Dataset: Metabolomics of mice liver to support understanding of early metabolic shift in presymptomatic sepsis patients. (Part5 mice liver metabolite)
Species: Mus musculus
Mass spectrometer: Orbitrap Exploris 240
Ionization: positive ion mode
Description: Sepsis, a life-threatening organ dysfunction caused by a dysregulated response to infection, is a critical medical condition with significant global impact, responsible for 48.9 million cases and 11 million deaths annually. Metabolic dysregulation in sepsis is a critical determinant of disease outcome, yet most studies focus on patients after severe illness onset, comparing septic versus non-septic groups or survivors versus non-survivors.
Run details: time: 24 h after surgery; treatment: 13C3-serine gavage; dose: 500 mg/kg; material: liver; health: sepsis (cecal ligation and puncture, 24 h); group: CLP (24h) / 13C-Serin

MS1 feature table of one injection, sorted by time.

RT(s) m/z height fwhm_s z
373 669.708 3.5e5 3 -
373 583.641 3.5e5 3 3
373 607.358 2.6e5 3 -
373 190.050 2.6e5 3 -
373 374.238 2.3e5 3 -
373 621.766 2.0e5 3 -
373 569.813 2.0e5 5 -
374 647.397 9.9e5 2 3
374 233.149 9.1e5 3 -
374 588.073 6.8e5 3 -
374 380.732 6.7e5 3 2
374 559.320 6.4e5 3 -
374 520.784 6.3e5 3 2
374 665.672 5.5e5 3 3
374 588.323 4.5e5 3 -
374 609.829 3.8e5 3 2
374 587.822 3.6e5 3 -
374 783.762 3.0e5 3 -
374 550.320 2.7e5 3 -
374 313.122 2.4e5 4 -
374 713.082 2.3e5 3 -
374 324.155 1.1e6 3 -
374 290.171 7.3e5 3 -
374 380.229 6.9e5 3 1
374 346.137 6.6e5 3 -
374 312.153 6.5e5 3 -
374 147.076 6.0e5 5 -
374 459.264 5.3e5 3 -
374 785.080 4.9e5 3 3
374 652.870 3.1e5 3 -
374 827.964 2.8e5 3 -
374 719.905 2.3e5 3 2
375 821.967 2.0e6 3 1
375 548.648 2.0e6 3 -
375 658.577 1.9e6 3 -
375 261.127 1.6e6 3 -
375 314.208 1.2e6 3 -
375 529.651 1.2e6 3 3
375 548.314 1.0e6 3 -
375 523.822 9.6e5 3 2
